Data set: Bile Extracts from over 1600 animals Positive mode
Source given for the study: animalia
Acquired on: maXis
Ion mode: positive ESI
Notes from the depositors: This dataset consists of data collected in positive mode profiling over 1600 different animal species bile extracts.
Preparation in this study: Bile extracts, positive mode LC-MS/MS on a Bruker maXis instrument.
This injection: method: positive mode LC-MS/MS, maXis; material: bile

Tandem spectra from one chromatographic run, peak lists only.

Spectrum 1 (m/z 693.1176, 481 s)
225.059:3 300.062:3 361.026:4 418.985:4 559.128:3 600.952:3 622.084:3 635.107:3 691.070:3 693.118:100

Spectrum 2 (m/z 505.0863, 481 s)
167.057:39 168.058:15 299.059:24 400.947:10 400.991:35 401.973:14 402.972:16 418.990:100 420.001:46 420.977:22

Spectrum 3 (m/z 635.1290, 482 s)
104.113:5 147.068:4 149.045:3 167.053:4 184.071:5 226.954:4 299.065:3 600.499:3 633.142:7 635.131:100

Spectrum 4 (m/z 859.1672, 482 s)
184.074:21 223.061:2 359.026:1 361.011:1 419.991:2 589.039:2 590.034:2 635.128:2 857.201:2 859.169:100

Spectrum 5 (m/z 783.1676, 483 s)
184.074:66 223.060:7 225.046:5 226.948:4 239.099:5 299.036:4 300.063:4 301.065:4 639.089:4 783.169:100

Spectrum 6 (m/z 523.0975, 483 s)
167.057:39 223.067:21 225.044:100 226.044:20 299.063:81 300.062:36 301.062:29 402.959:18 418.987:29 420.006:19

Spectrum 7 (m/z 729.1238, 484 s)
149.046:28 167.054:100 225.044:51 239.093:80 299.059:48 418.999:42 419.994:23 420.986:23 534.973:40 552.972:24

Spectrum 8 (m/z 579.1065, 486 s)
167.058:100 239.096:46 285.008:52 287.005:17 299.059:44 300.059:23 303.021:17 355.067:56 356.063:17 418.990:50

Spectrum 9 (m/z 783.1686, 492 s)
184.074:5 223.064:1 299.069:1 355.064:2 357.059:2 393.297:15 394.298:3 413.267:8 414.269:2 783.167:100

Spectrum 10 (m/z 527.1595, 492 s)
167.054:2 225.045:7 226.051:3 227.039:6 299.068:2 300.060:3 301.064:3 302.042:3 361.025:4 527.159:100

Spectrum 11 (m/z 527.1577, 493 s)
223.067:5 225.046:11 226.047:12 227.039:15 228.044:7 299.062:4 300.055:6 301.058:11 361.025:4 527.158:100

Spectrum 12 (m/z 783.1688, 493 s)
184.073:10 223.065:2 355.073:2 356.074:2 393.292:7 394.298:2 413.266:6 414.277:2 781.160:2 783.167:100

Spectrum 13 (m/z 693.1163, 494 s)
167.055:2 633.062:5 633.150:30 634.052:3 634.144:17 635.154:13 636.144:8 637.142:2 691.163:2 693.117:100

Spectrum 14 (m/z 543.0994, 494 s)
200.951:6 223.065:5 225.043:18 226.050:5 227.014:7 227.040:6 256.263:9 301.050:6 348.972:12 543.099:100

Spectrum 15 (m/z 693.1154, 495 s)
223.063:1 300.063:1 360.327:1 417.022:1 633.151:10 634.147:6 635.145:5 636.165:1 637.156:1 693.116:100

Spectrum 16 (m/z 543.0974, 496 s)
256.261:5 286.004:4 299.058:5 301.033:6 311.297:4 396.118:4 543.099:100

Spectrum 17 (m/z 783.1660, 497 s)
184.074:4 223.062:1 299.062:1 355.070:1 356.063:1 357.066:1 393.294:3 413.262:1 781.227:1 783.166:100

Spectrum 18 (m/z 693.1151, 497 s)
346.973:1 418.994:1 491.069:1 633.149:9 634.152:5 635.079:1 635.150:4 636.153:3 691.192:4 693.116:100

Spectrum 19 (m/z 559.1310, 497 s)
167.053:4 180.118:3 184.892:4 223.054:5 225.045:6 227.065:6 285.011:4 289.010:3 556.307:3 559.128:100

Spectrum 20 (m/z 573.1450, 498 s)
225.051:1 227.042:1 237.082:2 238.081:1 239.076:1 299.060:2 300.064:1 301.063:2 357.062:1 573.145:100

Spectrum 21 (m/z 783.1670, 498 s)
184.073:3 223.066:1 225.049:1 299.069:1 355.065:1 356.070:1 357.062:1 393.297:1 781.191:1 783.167:100

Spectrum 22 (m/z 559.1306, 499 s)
158.963:3 184.896:4 200.907:3 223.062:4 226.962:3 299.058:3 301.098:3 346.978:4 557.438:3 559.131:100

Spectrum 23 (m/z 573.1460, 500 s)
225.045:2 237.082:3 238.082:2 239.076:2 299.056:3 300.058:2 301.059:2 357.074:1 358.071:1 573.146:100

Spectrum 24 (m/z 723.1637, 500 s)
146.984:4 184.071:7 357.074:3 540.474:12 664.427:3 664.468:6 665.478:4 721.183:4 721.522:25 723.167:100

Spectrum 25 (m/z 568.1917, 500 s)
167.055:22 223.065:32 225.045:42 237.079:100 238.081:28 281.051:17 299.061:86 300.062:29 355.073:24 359.024:17

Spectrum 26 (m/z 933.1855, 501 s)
167.048:3 184.075:3 226.950:3 239.085:3 299.060:4 355.068:3 373.065:4 418.982:4 931.153:3 933.186:100

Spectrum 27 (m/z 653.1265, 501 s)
149.042:18 167.056:100 168.061:19 239.099:70 299.060:56 344.973:26 355.068:24 460.952:25 478.962:32 479.959:20

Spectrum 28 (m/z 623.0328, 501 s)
393.969:17 413.971:21 415.973:14 455.989:16 475.995:24 477.987:39 540.008:92 541.002:13 558.014:37 623.032:100

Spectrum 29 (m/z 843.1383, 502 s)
184.076:14 362.898:2 373.091:2 783.063:3 783.171:6 784.184:7 786.155:4 841.071:3 841.202:3 843.135:100

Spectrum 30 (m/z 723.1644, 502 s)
146.987:11 184.074:21 540.474:25 541.472:13 664.465:11 721.157:9 721.200:9 721.395:6 721.521:100 723.168:69

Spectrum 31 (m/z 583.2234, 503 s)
167.057:10 223.059:6 252.883:3 299.051:3 341.007:3 359.024:4 418.988:4 419.996:4 478.960:3 583.223:100

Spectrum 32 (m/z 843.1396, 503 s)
184.047:3 184.075:8 200.951:3 225.033:2 299.059:2 361.032:2 784.154:2 785.163:2 840.202:2 843.139:100

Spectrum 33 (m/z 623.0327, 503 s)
331.958:15 393.968:18 413.977:14 415.967:14 455.981:22 475.994:27 477.989:42 540.008:100 558.019:33 623.034:87

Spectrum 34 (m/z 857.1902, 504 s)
184.073:15 223.063:3 299.061:4 300.069:3 358.076:2 853.608:17 854.608:18 855.157:2 855.633:3 857.189:100

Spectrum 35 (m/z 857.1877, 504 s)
184.073:13 223.064:4 225.067:2 299.061:3 355.073:2 633.145:2 853.598:15 854.598:11 855.598:3 857.188:100

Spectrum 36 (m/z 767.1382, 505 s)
184.073:5 223.067:3 633.155:7 634.130:3 709.148:5 710.141:4 711.152:3 765.451:11 765.543:70 767.137:100

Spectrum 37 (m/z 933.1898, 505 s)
239.094:3 303.007:2 305.982:2 344.978:1 355.076:3 418.993:2 491.056:1 709.151:2 710.153:2 933.188:100

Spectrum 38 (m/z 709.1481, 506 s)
167.056:6 190.071:1 225.040:2 359.030:2 495.015:1 619.059:1 619.108:2 706.147:2 707.151:3 709.150:100

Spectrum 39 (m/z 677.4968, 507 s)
135.005:1 158.957:1 184.040:1 184.073:15 200.954:5 239.096:2 300.067:1 421.978:1 481.948:2 677.495:100

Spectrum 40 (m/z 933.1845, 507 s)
167.056:5 184.074:6 299.061:5 325.039:4 355.072:6 415.011:5 693.079:4 709.159:5 931.235:7 933.180:100

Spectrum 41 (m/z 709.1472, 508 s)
167.061:2 226.046:1 239.098:2 355.069:1 420.995:1 528.482:1 706.128:1 706.165:1 707.143:2 709.147:100

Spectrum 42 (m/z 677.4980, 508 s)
167.057:3 184.076:14 185.082:2 199.097:2 200.952:4 225.055:2 239.093:1 302.066:2 675.154:1 677.496:100

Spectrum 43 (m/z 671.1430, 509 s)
149.047:22 167.056:100 168.058:13 225.044:21 239.095:49 299.060:32 359.028:22 418.994:23 460.954:15 478.962:22

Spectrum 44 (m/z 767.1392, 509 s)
633.147:18 634.128:7 634.166:8 709.147:11 710.153:13 711.156:6 765.191:6 765.411:9 765.555:91 767.138:100

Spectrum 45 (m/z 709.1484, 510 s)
167.057:3 225.051:1 239.098:2 299.065:1 476.005:1 476.990:1 638.153:1 706.163:3 707.167:22 709.149:100

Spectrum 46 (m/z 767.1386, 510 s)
184.078:5 633.143:18 634.151:11 635.140:6 707.159:12 708.168:9 709.150:15 765.430:7 765.552:51 767.140:100

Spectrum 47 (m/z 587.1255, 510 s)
111.043:6 171.055:8 188.061:6 199.092:8 215.089:8 218.066:5 250.174:5 377.193:4 545.079:10 587.126:100

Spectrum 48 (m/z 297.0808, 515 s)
225.040:31 226.045:9 265.022:21 266.999:62 267.998:10 268.994:9 281.056:13 283.030:100 284.029:26 285.021:19

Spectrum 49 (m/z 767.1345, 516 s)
167.058:1 357.066:1 707.172:20 708.049:1 708.169:13 709.166:11 710.171:4 711.174:2 765.553:1 767.135:100

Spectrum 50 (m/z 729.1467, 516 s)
167.056:100 239.094:54 285.031:38 299.063:51 418.997:45 467.103:71 468.106:25 534.963:40 535.968:25 541.117:51

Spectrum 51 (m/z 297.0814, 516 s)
225.042:35 227.026:14 265.011:10 267.000:49 267.996:8 268.991:8 281.049:11 283.029:100 284.030:24 285.026:21

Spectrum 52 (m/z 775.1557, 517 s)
285.038:84 467.101:100 468.100:46 541.118:75 542.125:41 543.118:32 707.167:90 708.174:67 709.166:50 772.120:28

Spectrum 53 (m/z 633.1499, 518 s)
168.063:2 184.060:2 225.035:2 225.055:2 299.054:3 301.064:3 357.061:3 420.987:2 630.455:2 633.148:100

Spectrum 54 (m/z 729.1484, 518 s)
167.056:75 239.093:65 285.034:68 299.059:46 359.028:34 418.992:58 467.099:100 468.103:47 541.119:66 542.125:30

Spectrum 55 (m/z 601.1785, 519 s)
167.056:1 169.052:1 223.067:1 225.046:2 299.059:4 300.061:4 301.060:5 302.062:2 357.069:2 601.178:100

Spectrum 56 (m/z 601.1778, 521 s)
167.057:2 223.064:2 225.049:3 299.061:6 300.063:5 301.059:8 302.058:3 303.062:2 357.066:2 601.179:100

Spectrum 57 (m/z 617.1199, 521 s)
224.069:1 225.047:2 226.035:1 286.002:1 299.056:2 300.066:1 301.055:1 357.068:1 539.989:1 617.119:100

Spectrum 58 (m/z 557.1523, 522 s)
158.967:59 167.057:64 216.933:100 227.044:69 284.964:80 300.059:78 301.047:57 355.052:76 358.050:73 555.163:52

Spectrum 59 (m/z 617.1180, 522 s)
223.064:1 225.051:1 226.047:1 227.040:1 299.064:1 300.063:1 301.055:1 357.071:1 617.117:100

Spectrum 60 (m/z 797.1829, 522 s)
167.050:1 184.072:2 237.074:1 284.998:1 355.077:1 356.061:1 357.068:1 361.007:1 795.206:3 797.184:100
